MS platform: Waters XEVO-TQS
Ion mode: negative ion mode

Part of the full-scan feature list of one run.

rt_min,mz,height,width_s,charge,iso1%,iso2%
6.80,304.781,1.8e7,24,-,-,-
6.80,304.717,1.7e7,20,-,-,-
6.80,304.525,1.7e7,22,-,-,-
6.80,147.130,1.5e7,49,-,-,-
6.80,147.194,1.2e7,51,-,-,-
6.80,305.229,1.2e7,18,-,-,-
6.80,304.397,1.1e7,18,-,-,-
6.80,174.345,9.9e6,22,-,-,-
6.83,174.922,7.8e7,33,-,-,-
6.83,174.794,7.3e7,29,-,-,-
6.83,174.730,7.2e7,29,-,-,-
6.83,175.114,7.1e7,31,-,-,-
6.83,174.602,6.6e7,27,-,-,-
6.83,304.909,2.1e7,22,-,-,-
6.83,304.973,1.8e7,22,-,-,-
6.83,175.370,1.7e7,27,-,-,-
6.83,424.257,1.1e7,10,-,-,-
6.87,174.666,6.9e7,33,-,-,-
6.87,175.242,5.5e7,31,-,-,-
6.90,175.178,6.7e7,33,-,-,-
6.90,305.037,1.8e7,20,-,-,-
6.90,305.165,1.5e7,20,-,-,-
6.90,304.461,1.2e7,29,-,-,-
6.93,147.001,1.8e7,35,-,-,-
6.93,146.617,1.5e7,33,-,-,-
6.93,146.553,1.4e7,43,-,-,-
6.93,146.489,1.1e7,43,-,-,-
6.97,132.657,1.9e7,88,-,-,-
6.97,146.873,1.9e7,33,-,-,-
6.97,146.809,1.5e7,37,-,-,-
6.97,147.065,1.4e7,51,-,-,-
6.97,353.251,1.1e7,10,-,-,-
6.97,352.995,1.1e7,10,-,-,-
6.97,353.187,1.1e7,12,-,-,-
6.97,353.123,9.7e6,8,-,-,-
6.97,146.425,9.7e6,33,-,-,-
7.04,133.169,1.1e7,80,-,-,-
7.10,146.681,1.4e7,39,-,-,-
7.10,147.258,1.1e7,33,-,-,-
7.14,134.834,2.7e7,71,-,-,-
7.14,136.883,1.1e7,59,-,-,-
7.17,134.578,2.3e7,77,-,-,-
7.17,132.913,2.2e7,82,-,-,-
7.17,134.514,2.0e7,73,-,-,-
7.17,133.041,1.9e7,77,-,-,-
7.17,134.450,1.7e7,75,-,-,-
7.17,136.819,1.0e7,69,-,-,-
7.17,136.691,1.0e7,67,-,-,-
7.78,254.773,1.3e8,10,-,-,-
7.78,254.709,1.1e8,8,-,-,-
7.78,256.053,5.9e7,8,-,-,-
7.78,256.117,5.9e7,6,-,-,-
7.78,255.797,5.0e7,6,-,-,-
7.78,255.925,4.8e7,6,-,-,-
7.78,255.861,4.5e7,6,-,-,-
7.78,256.438,4.3e7,10,-,-,-
7.78,134.770,2.9e7,69,-,-,-
7.78,134.706,2.7e7,61,-,-,-
7.78,135.026,2.6e7,73,-,-,-
7.78,134.898,2.5e7,82,-,-,-
7.78,134.642,2.5e7,82,-,-,-
7.78,134.962,2.4e7,75,-,-,-
7.78,132.721,2.4e7,77,-,-,-
7.78,132.849,2.3e7,73,-,-,-
7.78,135.090,2.2e7,75,-,-,-
7.78,132.977,2.1e7,80,-,-,-
7.78,132.593,2.0e7,75,-,-,-
7.78,132.529,1.9e7,82,-,-,-
7.78,134.386,1.5e7,84,-,-,-
7.78,134.322,1.3e7,61,-,-,-
7.78,132.337,1.0e7,65,-,-,-
7.82,255.285,1.3e8,6,-,-,-
7.82,255.349,1.3e8,6,-,-,-
7.82,255.413,1.3e8,6,-,-,-
7.82,255.477,1.3e8,6,-,-,-
7.82,255.541,1.3e8,6,-,-,-
7.82,255.221,1.3e8,6,-,-,-
7.82,254.837,1.3e8,6,-,-,-
7.82,254.901,1.3e8,6,-,-,-
7.82,254.965,1.3e8,6,-,-,-
7.82,255.029,1.3e8,6,-,-,-
7.82,255.093,1.3e8,6,-,-,-
7.82,255.157,1.3e8,6,-,-,-
7.82,255.605,1.0e8,6,-,-,-
7.82,255.669,6.2e7,6,-,-,-
7.82,255.733,5.3e7,6,-,-,-
7.82,256.182,5.0e7,10,-,-,-
7.82,255.989,4.9e7,6,-,-,-
7.99,281.090,3.2e7,8,-,-,-
7.99,281.026,3.0e7,8,-,-,-
7.99,281.218,3.0e7,6,-,-,-
7.99,280.962,2.9e7,8,-,-,-
7.99,281.410,2.9e7,6,-,-,-
7.99,280.898,2.6e7,12,-,-,-
7.99,281.154,2.5e7,6,-,-,-
7.99,280.834,2.4e7,10,-,-,-
7.99,280.770,2.2e7,8,-,-,-
7.99,280.706,1.5e7,14,-,-,-
8.05,156.223,1.1e7,141,-,-,-
8.09,403.193,3.5e7,10,-,-,-
